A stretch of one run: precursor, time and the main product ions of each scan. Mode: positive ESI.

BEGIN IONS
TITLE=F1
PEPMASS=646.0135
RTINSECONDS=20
201.035 9
201.887 6
288.825 7
344.934 5
385.299 8
502.994 6
526.736 10
527.877 5
545.858 6
550.610 6
624.930 7
642.579 5
643.295 8
643.774 7
644.010 100
646.011 7
END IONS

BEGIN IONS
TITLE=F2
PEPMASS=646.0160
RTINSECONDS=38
196.980 7
223.169 5
417.776 5
468.734 5
581.787 4
609.890 7
610.621 4
644.011 100
644.111 14
END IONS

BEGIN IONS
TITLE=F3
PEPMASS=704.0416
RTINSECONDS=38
229.081 7
299.871 7
301.063 7
355.053 6
370.676 12
418.915 6
459.868 6
495.855 8
523.742 10
533.872 10
536.084 9
540.008 6
573.955 9
606.874 9
617.809 5
623.281 6
627.725 8
632.631 6
637.018 7
642.660 5
644.008 100
644.140 14
644.183 7
644.390 7
645.022 21
646.010 8
648.731 6
698.830 9
END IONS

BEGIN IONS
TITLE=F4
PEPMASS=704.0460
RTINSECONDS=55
149.019 14
242.034 8
297.082 8
300.870 6
361.026 7
372.112 11
396.809 10
409.811 6
441.708 7
461.096 6
468.657 12
490.720 7
520.921 7
560.613 7
576.592 7
592.853 8
601.704 12
608.898 8
612.027 8
613.710 11
630.023 8
639.806 10
643.618 8
644.009 100
644.094 14
645.014 21
645.065 9
654.307 7
END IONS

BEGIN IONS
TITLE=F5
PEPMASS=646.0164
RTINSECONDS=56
289.241 6
326.855 6
337.130 6
364.915 6
387.073 7
421.686 7
441.015 7
473.779 5
484.793 7
489.717 4
495.456 5
535.812 7
547.493 12
572.732 7
576.673 6
588.751 6
599.254 8
603.143 6
605.127 4
633.891 5
643.229 6
643.305 5
644.009 100
644.087 6
644.500 5
END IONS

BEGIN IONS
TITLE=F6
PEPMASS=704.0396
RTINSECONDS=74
207.092 12
224.060 8
300.067 10
344.993 10
362.936 8
412.765 10
439.130 9
474.004 7
576.086 11
602.021 9
622.040 8
626.983 12
641.113 6
643.910 5
644.006 100
645.018 40
645.091 8
645.999 13
662.018 9
667.625 6
684.885 10
END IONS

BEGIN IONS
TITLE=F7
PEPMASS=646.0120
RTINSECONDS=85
274.876 7
296.736 6
309.185 5
315.872 9
326.916 6
386.041 6
396.888 7
430.884 8
442.720 6
445.728 4
476.713 5
478.046 5
490.474 7
496.670 5
508.519 4
511.738 6
601.119 7
602.724 11
641.889 7
644.009 100
END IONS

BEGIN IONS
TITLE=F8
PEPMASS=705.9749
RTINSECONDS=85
419.892 12
473.944 10
490.782 7
498.111 6
534.874 9
542.755 7
572.827 7
578.828 10
602.026 7
622.026 7
623.941 17
630.677 11
631.032 9
643.825 10
644.009 100
644.115 11
644.188 9
645.020 27
END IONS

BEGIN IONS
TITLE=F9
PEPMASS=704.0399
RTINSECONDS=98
208.045 10
286.008 10
296.141 14
371.131 12
373.221 13
406.762 11
413.271 15
428.041 14
454.898 9
510.188 15
528.786 11
534.028 13
538.761 8
570.603 15
602.007 11
620.891 9
622.046 18
624.333 11
624.880 12
644.010 100
644.088 12
644.506 7
645.017 30
645.707 8
646.005 14
646.061 8
648.736 10
657.444 8
END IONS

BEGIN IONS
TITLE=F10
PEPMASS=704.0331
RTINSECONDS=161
222.080 16
295.228 6
300.064 8
331.149 17
360.819 11
409.043 8
438.814 9
438.947 9
439.034 6
440.047 8
495.798 10
503.057 7
504.819 10
527.663 9
529.047 9
588.679 8
600.793 7
602.031 6
613.646 7
639.560 8
642.691 8
643.906 10
644.009 100
644.094 9
644.158 14
645.014 33
646.013 10
651.068 9
END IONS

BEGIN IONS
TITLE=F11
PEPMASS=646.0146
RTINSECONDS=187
118.941 8
368.876 8
391.014 5
418.679 4
446.833 4
495.081 6
514.756 5
539.694 4
569.194 8
598.219 4
608.046 8
611.708 7
643.941 5
644.006 100
646.015 5
END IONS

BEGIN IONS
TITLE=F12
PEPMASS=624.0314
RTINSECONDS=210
393.972 4
413.978 5
540.006 11
558.017 5
622.029 100
END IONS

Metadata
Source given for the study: mixed oral bacterial isolates
Instrument: maXis
Medium: SHI medium with sucrose
Material: biofilm extract
Project: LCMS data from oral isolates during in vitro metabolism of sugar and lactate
